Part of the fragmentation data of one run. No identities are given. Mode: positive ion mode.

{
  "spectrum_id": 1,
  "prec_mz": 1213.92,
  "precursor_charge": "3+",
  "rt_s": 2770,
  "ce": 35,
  "mz_array": [1388.785, 1419.710, 1451.080, 1455.116, 1587.775, 1874.822, 1895.070, 1935.627, 1956.538, 1969.391, 1976.834, 1980.255, 1989.396, 1994.219],
  "intensity_array": [0.176, 0.096, 0.071, 0.090, 0.171, 0.087, 0.089, 0.213, 0.137, 0.089, 0.151, 1.000, 0.110, 0.380]
}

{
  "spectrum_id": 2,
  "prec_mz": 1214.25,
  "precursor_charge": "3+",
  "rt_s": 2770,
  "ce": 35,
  "mz_array": [1153.552, 1327.133, 1419.823, 1442.453, 1451.339, 1455.172, 1578.727, 1587.713, 1622.297, 1631.316, 1631.955, 1946.013, 1975.022, 1998.856],
  "intensity_array": [0.369, 0.238, 0.500, 0.295, 1.000, 0.901, 0.242, 0.780, 0.285, 0.783, 0.215, 0.415, 0.400, 0.545]
}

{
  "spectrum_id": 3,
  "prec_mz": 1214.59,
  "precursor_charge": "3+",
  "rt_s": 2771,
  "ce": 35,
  "mz_array": [1153.558, 1291.875, 1327.469, 1419.925, 1442.445, 1451.541, 1455.604, 1587.928, 1588.717, 1622.670, 1631.585, 1632.333, 1906.669, 1997.906],
  "intensity_array": [0.525, 0.308, 0.330, 0.719, 0.487, 1.000, 0.668, 0.395, 0.602, 0.420, 0.646, 0.362, 0.964, 0.350]
}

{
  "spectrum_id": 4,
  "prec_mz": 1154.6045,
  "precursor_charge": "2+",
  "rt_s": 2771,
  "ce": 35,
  "mz_array": [956.440, 1025.123, 1069.469, 1097.908, 1352.830, 1356.374, 1469.878, 1940.692, 1958.048, 1962.361, 1963.303, 1973.943, 1992.993, 1999.678],
  "intensity_array": [0.750, 0.228, 0.252, 0.417, 1.000, 0.307, 0.239, 0.230, 0.576, 0.259, 0.348, 0.339, 0.285, 0.261]
}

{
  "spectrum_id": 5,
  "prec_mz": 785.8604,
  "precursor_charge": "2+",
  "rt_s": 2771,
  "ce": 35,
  "mz_array": [655.631, 659.401, 684.293, 712.511, 728.284, 730.369, 748.325, 841.239, 912.276, 969.090, 998.399, 1029.489, 1168.779, 1296.319],
  "intensity_array": [0.333, 0.400, 0.600, 0.338, 0.351, 0.538, 0.784, 0.668, 1.000, 0.252, 0.271, 0.299, 0.330, 0.313]
}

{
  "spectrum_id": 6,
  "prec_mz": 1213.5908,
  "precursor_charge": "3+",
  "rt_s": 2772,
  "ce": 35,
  "mz_array": [1127.997, 1153.642, 1327.237, 1419.718, 1442.329, 1451.021, 1451.682, 1455.198, 1587.903, 1622.461, 1631.292, 1631.930, 1932.766, 1986.763],
  "intensity_array": [0.234, 0.165, 0.334, 0.401, 0.325, 0.164, 0.305, 0.416, 0.347, 0.190, 0.522, 0.284, 1.000, 0.286]
}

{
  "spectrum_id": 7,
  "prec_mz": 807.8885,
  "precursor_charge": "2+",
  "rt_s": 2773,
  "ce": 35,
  "mz_array": [612.479, 613.364, 711.527, 729.655, 733.360, 781.209, 797.242, 835.617, 837.052, 880.730, 959.200, 1002.453, 1024.951, 1027.879],
  "intensity_array": [0.250, 0.301, 0.245, 0.141, 0.140, 0.165, 0.126, 0.162, 0.122, 0.150, 0.124, 1.000, 0.162, 0.131]
}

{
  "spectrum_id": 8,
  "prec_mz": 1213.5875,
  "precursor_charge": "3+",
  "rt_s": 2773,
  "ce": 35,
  "mz_array": [1196.197, 1365.847, 1419.855, 1451.227, 1587.720, 1631.345, 1890.046, 1902.872, 1912.489, 1957.418, 1968.324, 1979.484, 1993.831, 1999.045],
  "intensity_array": [0.152, 0.116, 0.198, 0.184, 0.108, 0.290, 0.198, 0.310, 0.277, 0.166, 1.000, 0.157, 0.161, 0.153]
}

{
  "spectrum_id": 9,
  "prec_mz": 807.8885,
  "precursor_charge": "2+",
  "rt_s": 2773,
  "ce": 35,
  "mz_array": [517.410, 595.159, 613.332, 614.377, 628.408, 698.028, 758.500, 832.817, 885.474, 937.126, 1002.471, 1003.476, 1172.576, 1354.840],
  "intensity_array": [0.044, 0.060, 0.440, 0.039, 0.041, 0.060, 0.036, 0.050, 0.046, 0.044, 1.000, 0.156, 0.124, 0.110]
}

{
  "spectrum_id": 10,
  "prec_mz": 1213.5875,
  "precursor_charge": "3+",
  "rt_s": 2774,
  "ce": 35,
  "mz_array": [1127.992, 1327.403, 1420.085, 1442.419, 1451.420, 1452.266, 1455.591, 1587.964, 1631.717, 1944.517, 1945.948, 1980.642, 1996.189, 1997.479],
  "intensity_array": [0.251, 0.293, 0.282, 0.215, 0.385, 0.295, 0.525, 0.302, 0.474, 1.000, 0.558, 0.206, 0.250, 0.273]
}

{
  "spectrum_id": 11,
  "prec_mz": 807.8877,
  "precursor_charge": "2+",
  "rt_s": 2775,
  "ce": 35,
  "mz_array": [595.457, 613.338, 789.126, 792.370, 823.783, 862.904, 892.265, 984.492, 1002.508, 1003.430, 1024.975, 1172.486, 1173.531, 1354.576],
  "intensity_array": [0.034, 0.549, 0.042, 0.053, 0.023, 0.025, 0.025, 0.038, 1.000, 0.056, 0.025, 0.090, 0.020, 0.032]
}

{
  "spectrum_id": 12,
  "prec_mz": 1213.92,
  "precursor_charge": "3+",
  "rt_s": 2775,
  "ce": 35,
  "mz_array": [1093.811, 1162.686, 1350.061, 1587.506, 1631.270, 1670.380, 1903.955, 1934.637, 1959.579, 1971.244, 1975.224, 1987.139, 1997.403, 1998.174],
  "intensity_array": [0.037, 0.050, 0.039, 0.039, 0.104, 0.038, 0.101, 0.066, 0.104, 0.096, 0.054, 0.045, 0.103, 1.000]
}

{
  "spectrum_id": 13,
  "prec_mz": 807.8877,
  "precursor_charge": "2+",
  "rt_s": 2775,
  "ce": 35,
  "mz_array": [613.267, 614.373, 738.372, 743.016, 792.464, 798.160, 823.465, 871.911, 906.532, 1002.516, 1003.517, 1004.639, 1172.536, 1173.496],
  "intensity_array": [0.603, 0.323, 0.038, 0.069, 0.047, 0.051, 0.043, 0.085, 0.040, 0.753, 1.000, 0.099, 0.175, 0.229]
}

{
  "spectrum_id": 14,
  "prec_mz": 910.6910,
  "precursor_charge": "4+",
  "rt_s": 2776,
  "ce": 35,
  "mz_array": [760.198, 875.719, 885.163, 1020.486, 1087.714, 1193.020, 1388.698, 1792.939, 1809.409, 1920.499, 1929.492, 1979.676, 1995.118, 1999.766],
  "intensity_array": [0.625, 0.371, 0.125, 0.095, 0.148, 0.173, 0.146, 0.155, 0.334, 0.243, 1.000, 0.112, 0.097, 0.264]
}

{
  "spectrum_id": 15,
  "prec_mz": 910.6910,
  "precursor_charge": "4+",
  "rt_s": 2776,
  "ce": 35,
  "mz_array": [703.536, 760.041, 760.684, 866.860, 875.637, 902.534, 1052.855, 1153.230, 1192.687, 1912.383, 1967.694, 1968.917, 1975.771, 1990.115],
  "intensity_array": [0.247, 1.000, 0.512, 0.322, 0.383, 0.191, 0.191, 0.326, 0.362, 0.460, 0.197, 0.250, 0.185, 0.178]
}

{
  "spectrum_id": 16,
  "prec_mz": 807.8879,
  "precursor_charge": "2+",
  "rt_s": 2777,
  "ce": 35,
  "mz_array": [613.359, 742.280, 792.264, 823.152, 871.461, 1002.456, 1003.512, 1172.488, 1354.562],
  "intensity_array": [0.623, 0.022, 0.036, 0.030, 0.036, 1.000, 0.033, 0.158, 0.036]
}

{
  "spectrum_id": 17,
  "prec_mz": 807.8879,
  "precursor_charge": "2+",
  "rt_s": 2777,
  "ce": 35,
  "mz_array": [443.083, 500.132, 613.336, 614.366, 789.179, 792.403, 793.155, 871.321, 984.439, 1002.483, 1003.494, 1172.542, 1173.579, 1355.588],
  "intensity_array": [0.039, 0.026, 0.638, 0.234, 0.031, 0.060, 0.028, 0.075, 0.052, 1.000, 0.863, 0.141, 0.172, 0.024]
}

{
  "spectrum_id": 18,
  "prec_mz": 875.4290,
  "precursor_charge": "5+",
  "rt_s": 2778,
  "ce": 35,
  "mz_array": [788.822, 808.784, 833.557, 838.147, 849.294, 852.519, 856.097, 960.673, 985.613, 1010.298, 1010.922, 1047.220, 1910.798, 1997.151],
  "intensity_array": [0.090, 0.165, 0.081, 0.193, 0.199, 0.087, 1.000, 0.213, 0.063, 0.254, 0.106, 0.074, 0.066, 0.081]
}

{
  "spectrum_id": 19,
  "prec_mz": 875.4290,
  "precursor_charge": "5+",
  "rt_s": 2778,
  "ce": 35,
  "mz_array": [789.383, 808.680, 829.976, 832.358, 838.125, 849.526, 852.434, 856.214, 960.610, 992.771, 1010.759, 1047.294, 1061.383, 1984.250],
  "intensity_array": [0.101, 0.266, 0.123, 0.109, 0.316, 0.367, 0.166, 1.000, 0.248, 0.116, 0.372, 0.128, 0.135, 0.112]
}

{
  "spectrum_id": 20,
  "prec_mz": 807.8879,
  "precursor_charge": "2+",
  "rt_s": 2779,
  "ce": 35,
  "mz_array": [613.287, 614.402, 615.308, 788.064, 791.386, 792.737, 794.151, 872.537, 981.351, 1002.572, 1003.490, 1004.624, 1173.602, 1174.616],
  "intensity_array": [0.558, 0.530, 0.243, 0.082, 0.082, 0.072, 0.077, 0.073, 0.089, 0.444, 1.000, 0.735, 0.193, 0.171]
}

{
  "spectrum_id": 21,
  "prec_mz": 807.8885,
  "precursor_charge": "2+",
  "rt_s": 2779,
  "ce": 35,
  "mz_array": [443.250, 444.056, 500.189, 613.289, 614.422, 742.647, 792.215, 984.576, 985.727, 1002.492, 1003.485, 1172.513, 1173.551, 1355.033],
  "intensity_array": [0.032, 0.021, 0.025, 0.622, 0.144, 0.021, 0.038, 0.042, 0.034, 1.000, 0.541, 0.141, 0.098, 0.022]
}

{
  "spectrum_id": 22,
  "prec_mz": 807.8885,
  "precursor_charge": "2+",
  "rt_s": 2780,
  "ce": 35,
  "mz_array": [443.211, 591.022, 613.256, 614.246, 615.472, 742.831, 857.224, 940.236, 1002.464, 1003.486, 1004.485, 1126.449, 1173.678, 1174.557],
  "intensity_array": [0.085, 0.069, 0.683, 0.879, 0.435, 0.141, 0.099, 0.099, 0.492, 0.833, 1.000, 0.068, 0.133, 0.140]
}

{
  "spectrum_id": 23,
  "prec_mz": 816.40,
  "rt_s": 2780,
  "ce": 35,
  "mz_array": [557.039, 585.410, 639.725, 669.970, 708.093, 720.484, 748.499, 757.497, 767.629, 774.182, 775.960, 791.539, 796.852, 798.203],
  "intensity_array": [0.573, 0.490, 0.409, 0.528, 0.487, 0.422, 0.815, 0.895, 0.468, 0.833, 1.000, 0.740, 0.693, 0.735]
}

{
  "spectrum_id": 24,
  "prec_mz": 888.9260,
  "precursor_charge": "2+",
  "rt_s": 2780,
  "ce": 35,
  "mz_array": [775.485, 845.119, 869.293, 872.824, 879.641, 915.287, 956.822, 960.167, 979.168, 990.810, 1002.802, 1059.693, 1193.161, 1217.674],
  "intensity_array": [0.581, 0.842, 0.547, 0.668, 0.446, 0.455, 1.000, 0.504, 0.612, 0.710, 0.497, 0.720, 0.451, 0.602]
}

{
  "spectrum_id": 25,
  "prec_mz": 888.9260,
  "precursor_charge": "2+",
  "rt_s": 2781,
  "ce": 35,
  "mz_array": [605.161, 775.389, 822.243, 853.029, 871.228, 925.815, 937.416, 941.044, 985.897, 1002.609, 1003.620, 1009.579, 1172.625, 1400.722],
  "intensity_array": [0.087, 0.847, 0.060, 0.117, 0.192, 0.092, 0.074, 0.194, 0.154, 1.000, 0.065, 0.064, 0.201, 0.115]
}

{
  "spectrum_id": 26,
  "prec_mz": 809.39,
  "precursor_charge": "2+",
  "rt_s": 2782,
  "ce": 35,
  "mz_array": [612.737, 613.396, 614.285, 615.421, 743.069, 824.446, 839.052, 905.941, 1002.509, 1003.514, 1004.620, 1172.694, 1173.463, 1174.565],
  "intensity_array": [0.064, 0.678, 0.382, 0.158, 0.050, 0.044, 0.040, 0.049, 0.443, 1.000, 0.883, 0.103, 0.067, 0.163]
}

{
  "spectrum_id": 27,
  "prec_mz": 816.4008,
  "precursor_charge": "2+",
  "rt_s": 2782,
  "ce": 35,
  "mz_array": [491.258, 791.552, 798.563, 799.785, 801.871, 806.046, 904.656, 916.587, 921.151, 932.630, 959.636, 1001.269, 1015.393, 1098.802],
  "intensity_array": [0.475, 0.349, 0.474, 0.368, 0.492, 0.398, 0.455, 0.381, 0.501, 0.373, 1.000, 0.607, 0.399, 0.456]
}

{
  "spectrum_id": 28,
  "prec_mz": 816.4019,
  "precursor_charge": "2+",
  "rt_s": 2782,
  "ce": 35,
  "mz_array": [586.178, 640.357, 654.217, 719.288, 729.879, 796.573, 797.969, 800.369, 803.200, 805.295, 807.112, 904.354, 921.024, 931.244],
  "intensity_array": [0.425, 0.643, 0.424, 0.400, 0.395, 0.423, 0.475, 1.000, 0.419, 0.581, 0.656, 0.436, 0.599, 0.786]
}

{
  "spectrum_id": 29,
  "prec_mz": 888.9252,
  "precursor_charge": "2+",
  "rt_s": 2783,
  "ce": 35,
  "mz_array": [775.215, 835.494, 865.343, 905.829, 936.355, 959.423, 1001.980, 1002.662, 1024.180, 1025.244, 1031.150, 1055.417, 1118.541, 1143.154],
  "intensity_array": [0.817, 0.779, 0.567, 0.847, 0.780, 0.812, 0.878, 1.000, 0.751, 0.632, 0.712, 0.786, 0.756, 0.568]
}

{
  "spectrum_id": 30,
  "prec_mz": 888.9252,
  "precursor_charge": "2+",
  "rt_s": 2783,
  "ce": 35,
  "mz_array": [758.202, 775.341, 776.126, 813.001, 823.513, 830.954, 876.709, 933.812, 971.381, 1001.972, 1002.630, 1003.927, 1060.492, 1172.596],
  "intensity_array": [0.092, 0.842, 0.159, 0.136, 0.083, 0.153, 0.095, 0.093, 0.242, 0.215, 1.000, 0.164, 0.104, 0.196]
}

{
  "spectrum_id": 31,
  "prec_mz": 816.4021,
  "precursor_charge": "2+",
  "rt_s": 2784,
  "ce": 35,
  "mz_array": [536.386, 585.203, 704.106, 787.039, 795.457, 830.661, 833.262, 843.886, 848.305, 902.953, 947.202, 983.569, 1035.260, 1046.380],
  "intensity_array": [0.326, 0.351, 0.494, 0.562, 0.484, 0.526, 0.519, 0.516, 0.631, 0.386, 1.000, 0.412, 0.480, 0.373]
}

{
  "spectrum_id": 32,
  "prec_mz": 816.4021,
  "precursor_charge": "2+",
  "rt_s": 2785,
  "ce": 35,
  "mz_array": [749.833, 776.014, 791.307, 797.815, 798.548, 804.030, 873.110, 877.746, 904.958, 939.518, 971.607, 1090.665, 1101.097, 1141.121],
  "intensity_array": [0.401, 0.696, 0.360, 0.394, 0.586, 0.678, 0.651, 1.000, 0.365, 0.394, 0.532, 0.374, 0.449, 0.410]
}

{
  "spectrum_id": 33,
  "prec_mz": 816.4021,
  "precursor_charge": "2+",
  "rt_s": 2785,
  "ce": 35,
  "mz_array": [510.320, 684.844, 712.922, 741.207, 755.005, 756.442, 785.148, 799.188, 804.986, 806.044, 920.851, 936.492, 946.134, 1017.657],
  "intensity_array": [0.578, 1.000, 0.669, 0.681, 0.979, 0.691, 0.585, 0.409, 0.416, 0.426, 0.552, 0.548, 0.545, 0.885]
}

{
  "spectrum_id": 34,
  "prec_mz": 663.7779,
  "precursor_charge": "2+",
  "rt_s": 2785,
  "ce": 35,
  "mz_array": [276.067, 356.270, 403.368, 423.186, 512.238, 536.489, 602.386, 619.354, 627.868, 737.265, 775.106, 791.253, 904.120, 913.714],
  "intensity_array": [0.104, 0.104, 0.172, 0.152, 0.134, 0.141, 0.111, 0.121, 0.197, 0.315, 0.142, 0.312, 1.000, 0.207]
}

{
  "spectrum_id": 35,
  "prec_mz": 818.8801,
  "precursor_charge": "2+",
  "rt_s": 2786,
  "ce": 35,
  "mz_array": [613.307, 635.481, 660.489, 734.253, 740.235, 744.541, 753.440, 795.989, 921.424, 931.602, 1002.479, 1024.605, 1052.651, 1194.528],
  "intensity_array": [0.152, 0.372, 0.145, 0.098, 0.110, 0.134, 0.395, 0.097, 0.107, 0.159, 0.246, 1.000, 0.122, 0.129]
}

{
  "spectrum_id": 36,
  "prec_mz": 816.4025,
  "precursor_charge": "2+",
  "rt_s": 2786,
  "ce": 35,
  "mz_array": [756.724, 786.764, 800.081, 876.345, 877.202, 902.625, 930.440, 988.431, 1029.943, 1048.144, 1098.649, 1141.262, 1214.866, 1293.779],
  "intensity_array": [0.306, 0.323, 0.918, 0.259, 0.839, 0.527, 0.729, 1.000, 0.276, 0.347, 0.315, 0.302, 0.238, 0.242]
}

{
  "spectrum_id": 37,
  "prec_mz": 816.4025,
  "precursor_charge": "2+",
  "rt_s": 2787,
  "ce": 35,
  "mz_array": [510.237, 719.804, 734.319, 754.444, 798.629, 805.386, 919.368, 929.387, 942.960, 1001.794, 1008.181, 1010.811, 1047.365, 1206.287],
  "intensity_array": [0.917, 0.805, 0.504, 0.757, 0.644, 0.855, 1.000, 0.504, 0.593, 0.379, 0.431, 0.613, 0.401, 0.473]
}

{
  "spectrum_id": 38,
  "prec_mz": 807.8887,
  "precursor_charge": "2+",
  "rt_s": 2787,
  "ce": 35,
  "mz_array": [613.358, 614.373, 615.390, 743.198, 845.254, 884.973, 926.772, 1002.171, 1003.482, 1004.508, 1005.532, 1046.021, 1082.655, 1174.688],
  "intensity_array": [0.474, 0.592, 0.563, 0.125, 0.133, 0.156, 0.142, 0.140, 0.729, 1.000, 0.776, 0.377, 0.144, 0.165]
}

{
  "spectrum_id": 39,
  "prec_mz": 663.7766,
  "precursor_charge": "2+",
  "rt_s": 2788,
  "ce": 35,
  "mz_array": [423.157, 527.885, 619.452, 630.816, 638.751, 651.559, 702.396, 784.271, 786.212, 791.392, 807.498, 883.745, 904.256, 1051.307],
  "intensity_array": [0.267, 0.130, 0.120, 0.347, 0.109, 0.127, 0.081, 0.275, 0.093, 0.130, 0.081, 0.117, 1.000, 0.175]
}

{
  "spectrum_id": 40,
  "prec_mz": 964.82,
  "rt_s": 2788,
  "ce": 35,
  "mz_array": [707.091, 812.070, 863.592, 880.622, 881.919, 899.171, 902.967, 920.829, 921.821, 936.114, 943.603, 945.933, 950.451, 951.374],
  "intensity_array": [0.294, 0.470, 0.325, 0.534, 0.407, 0.536, 1.000, 0.569, 0.609, 0.356, 0.631, 0.432, 0.481, 0.295]
}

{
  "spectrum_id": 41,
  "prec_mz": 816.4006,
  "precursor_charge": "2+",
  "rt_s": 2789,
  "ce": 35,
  "mz_array": [752.440, 765.943, 795.592, 800.595, 879.239, 946.626, 971.461, 980.601, 986.431, 1031.040, 1041.330, 1046.435, 1101.467, 1132.588],
  "intensity_array": [0.252, 0.335, 0.357, 0.315, 0.257, 1.000, 0.285, 0.234, 0.252, 0.285, 0.342, 0.506, 0.314, 0.480]
}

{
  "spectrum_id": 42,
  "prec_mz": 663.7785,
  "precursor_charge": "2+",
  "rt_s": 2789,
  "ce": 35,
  "mz_array": [423.249, 587.841, 607.504, 619.290, 631.336, 638.084, 645.135, 720.130, 785.503, 791.242, 845.544, 873.514, 904.226, 936.565],
  "intensity_array": [0.302, 0.110, 0.291, 0.434, 0.198, 0.128, 0.117, 0.182, 0.117, 0.193, 0.104, 0.102, 1.000, 0.142]
}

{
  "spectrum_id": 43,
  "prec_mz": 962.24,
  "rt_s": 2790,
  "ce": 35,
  "mz_array": [541.540, 542.423, 607.117, 608.503, 659.381, 834.492, 848.492, 855.649, 913.763, 943.682, 946.407],
  "intensity_array": [0.124, 0.136, 0.549, 0.315, 0.290, 0.126, 1.000, 0.790, 0.232, 0.473, 0.365]
}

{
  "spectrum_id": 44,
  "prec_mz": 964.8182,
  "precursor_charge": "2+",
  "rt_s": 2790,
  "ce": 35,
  "mz_array": [881.762, 897.890, 920.509, 951.624, 1025.429, 1132.463, 1183.565, 1227.615, 1293.237, 1296.668, 1844.617, 1895.146, 1895.866, 1900.508],
  "intensity_array": [0.182, 0.282, 0.234, 0.294, 0.333, 0.238, 0.198, 0.241, 0.507, 0.194, 0.409, 0.188, 0.557, 1.000]
}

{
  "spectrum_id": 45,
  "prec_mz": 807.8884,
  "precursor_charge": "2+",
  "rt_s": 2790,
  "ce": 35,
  "mz_array": [613.379, 614.395, 615.330, 777.358, 963.575, 965.752, 1002.379, 1003.536, 1004.509, 1005.514, 1075.484, 1076.806, 1173.596, 1174.580],
  "intensity_array": [0.477, 0.792, 0.263, 0.111, 0.112, 0.150, 0.116, 0.837, 1.000, 0.839, 0.143, 0.291, 0.121, 0.189]
}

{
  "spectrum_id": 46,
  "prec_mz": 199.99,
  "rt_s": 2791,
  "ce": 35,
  "mz_array": [158.810],
  "intensity_array": [1.000]
}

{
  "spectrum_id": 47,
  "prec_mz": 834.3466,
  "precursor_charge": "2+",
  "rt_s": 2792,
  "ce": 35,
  "mz_array": [613.283, 727.933, 781.341, 790.645, 803.452, 808.341, 812.300, 812.976, 816.599, 1011.450, 1037.455, 1055.330, 1056.285, 1226.477],
  "intensity_array": [0.496, 0.192, 0.271, 0.534, 0.479, 0.307, 0.543, 0.571, 0.241, 0.280, 0.199, 1.000, 0.487, 0.206]
}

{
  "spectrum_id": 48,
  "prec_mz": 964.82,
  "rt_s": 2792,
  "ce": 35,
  "mz_array": [674.564, 713.945, 758.301, 844.312, 884.911, 897.437, 902.519, 920.845, 931.432, 943.177, 943.816, 946.451, 947.708, 952.980],
  "intensity_array": [0.326, 0.325, 0.495, 0.494, 0.490, 1.000, 0.699, 0.463, 0.414, 0.404, 0.360, 0.376, 0.564, 0.347]
}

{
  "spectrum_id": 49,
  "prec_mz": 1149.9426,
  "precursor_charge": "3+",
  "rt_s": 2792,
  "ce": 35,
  "mz_array": [924.779, 1457.356, 1457.998, 1466.218, 1467.210, 1543.353, 1551.797, 1552.540, 1598.755, 1599.721, 1941.133, 1960.486, 1967.954, 1989.827],
  "intensity_array": [0.260, 0.148, 0.187, 1.000, 0.154, 0.108, 0.325, 0.971, 0.173, 0.104, 0.111, 0.350, 0.235, 0.204]
}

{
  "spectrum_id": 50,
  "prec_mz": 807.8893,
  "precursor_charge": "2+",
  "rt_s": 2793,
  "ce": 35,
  "mz_array": [500.510, 523.376, 541.502, 613.261, 742.340, 788.934, 792.374, 847.794, 915.137, 1002.476, 1074.513, 1125.594, 1172.561, 1196.741],
  "intensity_array": [0.060, 0.092, 0.087, 0.515, 0.067, 0.057, 0.068, 0.064, 0.054, 1.000, 0.489, 0.059, 0.135, 0.060]
}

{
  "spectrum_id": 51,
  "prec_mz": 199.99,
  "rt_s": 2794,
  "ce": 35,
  "mz_array": [158.848],
  "intensity_array": [1.000]
}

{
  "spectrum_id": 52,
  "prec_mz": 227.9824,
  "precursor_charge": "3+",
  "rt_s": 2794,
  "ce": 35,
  "mz_array": [75.035, 186.847, 210.000, 302.967],
  "intensity_array": [0.028, 1.000, 0.064, 0.022]
}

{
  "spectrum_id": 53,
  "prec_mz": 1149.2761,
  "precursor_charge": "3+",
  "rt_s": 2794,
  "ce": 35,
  "mz_array": [924.710, 1282.242, 1452.243, 1465.960, 1495.533, 1551.771, 1552.441, 1598.765, 1879.012, 1937.759, 1957.869, 1969.295, 1973.571, 1976.601],
  "intensity_array": [0.232, 0.124, 0.123, 0.296, 0.104, 0.425, 0.476, 0.108, 0.106, 0.145, 0.186, 0.111, 1.000, 0.148]
}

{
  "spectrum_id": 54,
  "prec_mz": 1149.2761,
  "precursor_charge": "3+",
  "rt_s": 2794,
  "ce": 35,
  "mz_array": [924.825, 1452.084, 1457.433, 1458.262, 1466.141, 1466.989, 1495.637, 1530.876, 1543.419, 1552.156, 1552.893, 1598.806, 1972.670, 1975.432],
  "intensity_array": [0.205, 0.091, 0.153, 0.064, 0.672, 0.146, 0.105, 0.064, 0.097, 1.000, 0.293, 0.137, 0.061, 0.583]
}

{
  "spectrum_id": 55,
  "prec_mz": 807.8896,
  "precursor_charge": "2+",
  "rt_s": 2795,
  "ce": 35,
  "mz_array": [401.513, 443.320, 523.778, 541.349, 613.253, 741.822, 742.657, 787.472, 869.638, 880.100, 1002.533, 1074.642, 1172.626, 1196.898],
  "intensity_array": [0.071, 0.064, 0.068, 0.159, 0.430, 0.072, 0.084, 0.068, 0.193, 0.146, 1.000, 0.502, 0.176, 0.064]
}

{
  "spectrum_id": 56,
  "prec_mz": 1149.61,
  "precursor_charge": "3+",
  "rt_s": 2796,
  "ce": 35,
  "mz_array": [924.660, 925.337, 1274.809, 1381.907, 1457.479, 1465.815, 1466.450, 1495.643, 1543.113, 1552.120, 1598.799, 1972.253, 1984.256, 1998.496],
  "intensity_array": [0.149, 0.070, 0.093, 0.135, 0.154, 0.430, 0.311, 0.116, 0.138, 1.000, 0.117, 0.151, 0.078, 0.130]
}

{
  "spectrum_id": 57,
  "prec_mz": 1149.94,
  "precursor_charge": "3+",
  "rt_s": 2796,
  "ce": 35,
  "mz_array": [924.794, 1122.620, 1266.829, 1451.895, 1457.899, 1466.156, 1466.869, 1543.347, 1551.736, 1552.339, 1553.062, 1598.580, 1991.263, 1999.417],
  "intensity_array": [0.514, 0.106, 0.144, 0.128, 0.325, 1.000, 0.263, 0.202, 0.310, 0.942, 0.248, 0.212, 0.358, 0.229]
}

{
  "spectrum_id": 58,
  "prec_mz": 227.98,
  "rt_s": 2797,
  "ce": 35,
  "mz_array": [142.166, 181.037, 182.086, 186.861, 191.970, 209.097, 210.060, 211.001],
  "intensity_array": [0.025, 0.029, 0.079, 1.000, 0.021, 0.082, 0.185, 0.066]
}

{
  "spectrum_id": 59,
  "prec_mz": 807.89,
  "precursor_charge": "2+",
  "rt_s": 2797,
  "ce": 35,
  "mz_array": [523.490, 541.476, 613.422, 742.685, 772.255, 779.163, 842.539, 855.456, 904.679, 964.550, 1002.471, 1027.792, 1074.507, 1382.919],
  "intensity_array": [0.264, 0.301, 0.192, 0.161, 0.186, 0.142, 0.175, 0.194, 0.161, 0.170, 0.663, 0.156, 1.000, 0.132]
}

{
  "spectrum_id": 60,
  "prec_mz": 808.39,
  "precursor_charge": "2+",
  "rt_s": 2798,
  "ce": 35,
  "mz_array": [523.456, 541.350, 613.279, 733.781, 790.137, 1002.528, 1003.751, 1074.635, 1075.607, 1125.641, 1172.660, 1196.702, 1271.724, 1354.653],
  "intensity_array": [0.118, 0.104, 0.551, 0.112, 0.058, 1.000, 0.054, 0.342, 0.164, 0.075, 0.147, 0.059, 0.061, 0.066]
}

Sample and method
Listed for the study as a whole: food metagenome, blank sample
Instrument: LTQ-FT (Thermo Fisher Scientific)
Run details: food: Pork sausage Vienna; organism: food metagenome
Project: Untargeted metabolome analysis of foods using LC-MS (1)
